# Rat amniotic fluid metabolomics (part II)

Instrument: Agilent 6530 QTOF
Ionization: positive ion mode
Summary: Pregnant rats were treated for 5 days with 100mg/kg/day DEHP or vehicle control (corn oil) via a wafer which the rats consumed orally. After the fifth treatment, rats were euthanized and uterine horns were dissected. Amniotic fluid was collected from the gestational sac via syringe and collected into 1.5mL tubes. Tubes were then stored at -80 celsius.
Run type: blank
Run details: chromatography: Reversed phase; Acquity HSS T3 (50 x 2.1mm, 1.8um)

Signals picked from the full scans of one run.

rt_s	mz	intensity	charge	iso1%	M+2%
1133	236.145	4.8e3	2	37	-
1134	164.073	4.5e3	2	22	-
1134	277.114	4.0e3	-	-	-
1134	451.216	2.4e4	1	30	6
1134	327.139	2.3e4	1	19	-
1134	226.112	1.5e4	2	35	-
1134	230.049	1.3e4	1	13	-
1134	318.138	1.2e4	-	-	-
1134	333.105	1.2e4	1	25	-
1134	123.046	9.4e3	-	-	-
1134	245.085	9.4e3	-	-	-
1134	345.114	9.0e3	1	23	46
1134	57.070	8.4e3	-	-	-
1134	251.105	6.8e3	-	-	-
1134	189.021	6.1e3	-	-	-
1134	315.155	4.2e3	1	21	-
1134	161.132	3.6e3	-	-	-
1135	144.061	1.3e4	-	-	-
1135	343.112	6.7e3	-	-	-
1136	479.336	7.4e3	1	33	-
1136	519.329	1.5e4	1	33	10
1136	355.702	6.5e3	2	51	-
1136	581.300	5.2e3	1	38	-
1137	430.296	6.8e3	1	39	-
1137	265.178	5.8e3	-	-	-
1138	488.299	2.0e4	1	29	7
1138	448.306	1.9e4	1	32	-
1138	504.264	1.0e4	1	31	9
1138	328.231	6.5e3	-	-	-
1140	796.686	6.5e3	2	60	-
1141	512.335	6.8e3	1	33	-
1141	275.646	4.7e3	-	-	-
1141	796.936	6.9e3	-	-	-
1141	275.644	4.6e3	-	-	-
1142	394.295	6.6e3	-	-	-
1144	365.276	5.8e3	1	26	-
1144	583.260	3.7e3	-	-	-
1144	343.296	8.1e3	1	26	-
1144	257.227	5.2e3	-	-	-
1145	535.288	6.6e3	1	32	-
1145	257.225	4.6e3	-	-	-
1146	265.171	4.9e3	-	-	-
1147	191.179	1.5e4	1	16	-
1147	209.190	1.5e4	1	17	-
1147	311.155	1.3e4	1	21	-
1147	223.205	1.2e4	1	19	-
1147	144.586	1.2e4	-	-	-
1147	135.116	7.6e3	1	18	-
1147	153.128	6.2e3	-	-	-
1147	153.591	5.7e3	2	24	-
1152	281.177	4.5e3	1	22	21
1153	304.231	8.1e3	1	26	-
1153	97.970	4.5e3	-	-	-
1154	299.162	6.9e3	1	24	-
1156	126.985	2.1e4	-	-	-
1158	273.183	8.0e3	-	-	-
1160	357.279	2.0e4	1	30	7
1160	375.287	4.4e3	1	34	-
1161	293.208	4.9e3	1	19	-
1162	334.142	1.1e4	1	26	13
1162	312.160	8.9e3	-	-	-
1162	129.027	3.8e3	-	-	-
1163	331.188	1.8e4	1	22	11
1163	309.207	7.2e3	-	-	-
1164	626.354	8.6e3	1	39	10
1164	664.300	4.2e3	-	-	-
1166	534.317	2.1e4	1	29	-
1166	370.296	6.2e3	1	26	-
1168	458.348	1.5e4	1	30	-
1168	653.321	4.0e3	1	34	13
1168	637.355	3.9e3	1	44	-
1169	298.274	1.0e4	1	23	-
1171	334.143	1.1e4	1	27	-
1171	273.183	1.1e4	1	17	-
1172	317.139	1.3e4	1	21	-
1172	312.161	1.1e4	-	-	-
1172	606.332	8.2e3	1	39	12
1172	289.178	5.0e3	-	-	-
1173	565.306	1.6e4	1	36	10
1173	142.971	5.0e3	-	-	-
1173	293.207	4.6e3	1	24	-
1174	359.220	4.3e3	1	24	20
1175	335.220	9.0e3	1	21	-
1176	357.279	8.8e3	1	32	-
1176	396.311	1.0e4	1	24	8
1177	277.183	4.3e3	1	30	-
1177	291.196	2.1e4	-	-	-
1178	185.589	4.8e3	2	32	-
1181	337.232	5.7e3	1	26	-
1182	140.068	3.8e3	-	-	-
1183	178.091	8.1e3	-	-	-
1185	158.998	1.5e4	-	-	-
1185	616.251	1.1e4	1	43	13
1185	327.099	3.8e3	2	51	-
1185	615.246	1.3e4	-	-	-
1185	373.201	4.6e3	1	29	-
1185	637.226	3.7e3	1	42	-
1186	440.278	4.4e3	-	-	-
1186	239.617	3.8e3	-	-	-
1188	324.158	6.4e3	-	-	-
1188	264.128	5.7e3	-	-	-
1188	330.247	3.9e3	-	-	-
1189	389.266	4.0e3	-	-	-
1189	358.170	3.9e3	-	-	-
1190	179.588	1.1e4	2	32	-
1190	363.150	4.0e3	-	-	-
1190	219.174	1.8e4	1	19	-
1190	287.645	4.6e3	-	-	-
1191	337.235	7.2e3	1	25	-
1191	299.120	1.2e4	1	19	-
1191	536.335	1.2e4	1	30	11
1191	211.102	9.3e3	1	12	-
1191	257.107	8.6e3	-	-	-
1191	311.128	6.4e3	-	-	-
1191	278.640	5.6e3	-	-	-
1191	359.220	4.9e3	-	-	-
1191	253.136	4.8e3	-	-	-
1191	298.134	4.6e3	-	-	-
1191	293.161	4.4e3	-	-	-
1191	309.127	3.9e3	-	-	-
1192	558.318	1.1e4	1	37	-
1192	268.100	3.6e3	-	-	-
1192	691.445	1.6e4	1	44	16
1193	301.183	9.2e3	2	29	-
1193	463.341	6.6e3	1	35	-
1193	520.838	6.0e3	2	83	-
1193	961.696	4.6e3	1	60	23
1193	312.158	4.3e3	-	-	-
1193	598.328	4.2e3	-	-	-
1193	351.226	3.8e3	-	-	-
1193	597.332	8.8e3	-	-	-
1193	335.221	7.5e3	1	21	-
1193	445.332	6.8e3	1	32	-
1193	519.312	4.7e3	1	41	-
1193	622.304	3.9e3	-	-	-
1196	330.246	1.5e4	1	21	8
1198	128.987	8.3e3	-	-	-
1198	142.972	4.6e3	-	-	-
1199	332.331	4.6e3	1	29	-
1199	359.220	4.1e3	1	28	21
1202	143.994	9.0e3	-	-	-
1203	129.027	3.6e3	-	-	-
1204	399.181	5.2e3	1	31	-
1205	365.138	1.5e4	1	24	-
1205	249.185	1.5e4	1	25	-
1205	71.086	5.0e3	-	-	-
1205	271.168	3.7e3	-	-	-
1205	279.161	2.0e4	1	21	-
1205	149.024	1.6e4	1	9	-
1205	358.134	8.9e3	1	22	-
1205	246.007	8.8e3	1	13	-
1205	317.109	4.2e3	-	-	-
1205	57.071	3.8e3	-	-	-
1206	801.668	4.3e3	1	61	-
1206	464.283	3.9e3	1	43	-
1206	538.253	3.8e3	-	-	-
1207	801.917	7.8e3	2	66	-
1207	802.167	7.2e3	1	18	-
1209	225.149	3.6e3	-	-	-
1209	310.235	6.1e3	-	-	-
1211	357.277	4.7e3	1	33	-
1211	415.282	4.6e3	1	29	-
1212	547.185	2.2e4	1	32	9
1212	274.097	8.0e3	2	36	-
1212	371.220	4.0e3	1	33	-
1212	593.190	9.7e3	1	32	10
1212	294.610	6.2e3	-	-	-
1212	528.212	4.4e3	2	57	-
1215	235.101	4.2e3	1	24	-
1215	265.144	2.7e4	1	17	-
1215	181.568	1.1e4	2	25	-
1215	352.226	7.2e3	-	-	-
1215	367.108	6.3e3	1	32	-
1215	139.059	5.2e3	-	-	-
1215	159.573	4.8e3	2	26	-
1216	223.133	5.7e3	-	-	-
1216	266.206	4.4e3	-	-	-
1219	422.327	1.3e4	1	29	-
1220	582.314	3.8e3	-	-	-
1220	265.157	5.1e3	-	-	-
1221	337.236	1.5e4	1	27	13
1221	937.584	4.5e3	1	57	24
1221	494.285	3.8e3	1	40	-
1222	244.639	1.2e4	2	31	-
1222	469.296	1.2e4	2	56	-
1222	450.322	8.6e3	1	32	-
1222	291.193	7.2e3	1	19	18
1222	413.267	6.0e3	-	-	-
1222	506.245	4.2e3	1	37	44
1222	899.635	4.2e3	1	59	18
1222	504.242	4.0e3	-	-	-
1222	332.331	6.3e3	1	29	-
1223	371.220	6.1e3	1	28	-
1224	421.222	3.6e3	1	28	-
1225	383.221	1.0e4	1	28	-
1227	373.273	1.9e4	1	28	-
1227	431.277	1.5e4	-	-	-
1227	224.125	1.2e4	2	31	-
1227	356.263	1.1e4	1	25	-
1227	355.262	9.0e3	-	-	-
